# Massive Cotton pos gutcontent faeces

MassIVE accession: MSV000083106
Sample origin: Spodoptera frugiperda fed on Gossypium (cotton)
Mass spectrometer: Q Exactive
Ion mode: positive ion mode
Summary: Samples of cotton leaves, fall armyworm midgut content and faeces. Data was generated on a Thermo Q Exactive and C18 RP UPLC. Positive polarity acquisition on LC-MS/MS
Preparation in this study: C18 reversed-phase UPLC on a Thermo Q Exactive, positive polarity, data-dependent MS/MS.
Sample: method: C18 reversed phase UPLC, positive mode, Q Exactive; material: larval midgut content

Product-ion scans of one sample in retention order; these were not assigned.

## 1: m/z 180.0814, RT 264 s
strong (>30%): 84.960 133.975 138.034 143.997 162.008
medium (5-30%): 97.992 102.971 116.002 117.980 120.024 161.970
weak (<5%): 114.956 134.013 151.986

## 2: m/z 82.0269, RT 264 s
strong (>30%): 53.003
medium (5-30%): 53.998 67.990 80.058
weak (<5%): 57.990

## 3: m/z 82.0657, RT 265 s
strong (>30%): 53.003
medium (5-30%): 53.998 67.990 73.957 78.009 80.058 82.066

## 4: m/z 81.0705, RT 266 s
strong (>30%): 79.055 81.070
medium (5-30%): 53.039
weak (<5%): 55.055

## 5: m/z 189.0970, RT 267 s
strong (>30%): 86.993 105.004 147.050
medium (5-30%): 68.983 123.014 129.020 147.031 148.027 165.061
weak (<5%): 106.004 121.973 129.040 130.017 146.030

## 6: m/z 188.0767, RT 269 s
strong (>30%): 128.020 146.030
medium (5-30%): 86.993 100.025 105.004 110.009 118.035 136.046 147.031 147.050 164.040 165.061
weak (<5%): 68.983 113.964

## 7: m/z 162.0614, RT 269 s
strong (>30%): 122.020 146.030
medium (5-30%): 84.960 104.009 118.035 118.968 119.976 128.020
weak (<5%): 85.964 86.956 100.025 102.971 116.952

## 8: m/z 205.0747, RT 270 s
strong (>30%): 84.960
medium (5-30%): 90.948 102.971 118.943 135.970 136.953 163.028 187.082
weak (<5%): 74.953 105.004 145.017 145.034 146.030 176.972

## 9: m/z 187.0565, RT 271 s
strong (>30%): 116.952 119.975 146.030
medium (5-30%): 84.960 100.025 117.960 118.035 118.968 128.019 134.962 145.035 145.954 163.965 164.040

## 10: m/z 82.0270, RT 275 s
strong (>30%): 53.003
medium (5-30%): 53.998 54.011 67.990 78.009
weak (<5%): 52.967 58.994

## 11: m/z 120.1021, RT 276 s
strong (>30%): 50.895 56.965 79.018 88.024 97.029 103.055

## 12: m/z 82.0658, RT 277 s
strong (>30%): 53.003
medium (5-30%): 53.998 61.977 67.990 75.081 82.066

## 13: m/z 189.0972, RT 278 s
strong (>30%): 86.993 105.004 147.050
medium (5-30%): 68.983 84.960 121.973 123.014 129.020 147.031 148.027 148.051 165.061
weak (<5%): 87.994 129.040

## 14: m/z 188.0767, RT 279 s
strong (>30%): 86.993 105.004 128.020 146.030 147.050
medium (5-30%): 100.025 110.009 113.964 118.035 136.046 147.031 164.041 165.061
weak (<5%): 123.014

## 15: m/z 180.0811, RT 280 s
strong (>30%): 84.960 133.975 138.034 143.997 162.008
medium (5-30%): 97.992 102.971 116.002 117.980 118.943 120.024 140.030 161.970
weak (<5%): 115.964

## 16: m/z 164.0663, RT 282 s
strong (>30%): 122.020 146.030
medium (5-30%): 84.960 104.009 118.035 118.968 119.975 128.020
weak (<5%): 85.964 100.025 116.952 117.960 134.962 135.970

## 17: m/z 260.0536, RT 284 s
strong (>30%): 159.969 199.997 218.007
medium (5-30%): 59.023 90.948 125.152 173.014 174.985 177.980 190.987 201.021 203.995 219.032 241.819

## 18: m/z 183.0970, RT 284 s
strong (>30%): 99.004 113.964 141.959
medium (5-30%): 72.938 80.993 97.969 131.974 159.969
weak (<5%): 56.943 90.948

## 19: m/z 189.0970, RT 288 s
strong (>30%): 86.993 105.004 147.050
medium (5-30%): 68.983 121.973 123.014 129.020 147.031 148.027 148.051 165.061 165.962
weak (<5%): 88.953 106.004

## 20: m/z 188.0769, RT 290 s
strong (>30%): 86.993 105.004 128.019 146.030 147.050
medium (5-30%): 68.983 100.025 110.009 113.964 118.035 136.045 147.031 164.040 165.061

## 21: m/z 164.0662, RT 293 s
strong (>30%): 122.020 146.030
medium (5-30%): 84.960 104.009 118.968 119.975 128.020
weak (<5%): 85.963 100.025 116.952 117.960 118.035 121.967 134.962

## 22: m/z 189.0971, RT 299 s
strong (>30%): 86.993 105.004 147.050
medium (5-30%): 68.983 87.994 106.004 118.950 121.973 123.014 129.020 147.031 148.027 148.051 165.061

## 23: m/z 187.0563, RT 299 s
strong (>30%): 84.960 116.952 118.968 119.975 146.030 163.965
medium (5-30%): 105.004 117.960 128.020 134.963 141.983 145.035 145.954 164.040

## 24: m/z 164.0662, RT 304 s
strong (>30%): 122.020
medium (5-30%): 84.960 104.009 116.952 118.968 119.976 128.020 146.030
weak (<5%): 55.935 85.964 86.956 117.960 118.035 121.966

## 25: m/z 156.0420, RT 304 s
strong (>30%): 156.042
medium (5-30%): 55.935 72.938 74.097 90.948 102.949 102.969 113.964 125.985 128.020 128.951 130.979 132.959 150.969

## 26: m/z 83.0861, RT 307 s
strong (>30%): 55.055
medium (5-30%): 83.086
weak (<5%): 53.039

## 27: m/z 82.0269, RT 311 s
strong (>30%): 53.003
medium (5-30%): 53.998 67.990 71.030
weak (<5%): 64.908

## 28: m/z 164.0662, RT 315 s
strong (>30%): 122.020
medium (5-30%): 84.960 104.009 116.952 118.968 119.975 128.019 146.030
weak (<5%): 55.935 86.956 100.025 117.960 118.035

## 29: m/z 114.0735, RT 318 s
strong (>30%): 72.938 90.948
medium (5-30%): 73.048 79.055 91.058
weak (<5%): 69.071 71.086 72.082 108.959

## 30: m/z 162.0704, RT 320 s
strong (>30%): 84.960
medium (5-30%): 102.971 116.972 117.980 120.024 125.987 143.997 144.138
weak (<5%): 86.097 97.008 114.957 115.965 116.002 139.035
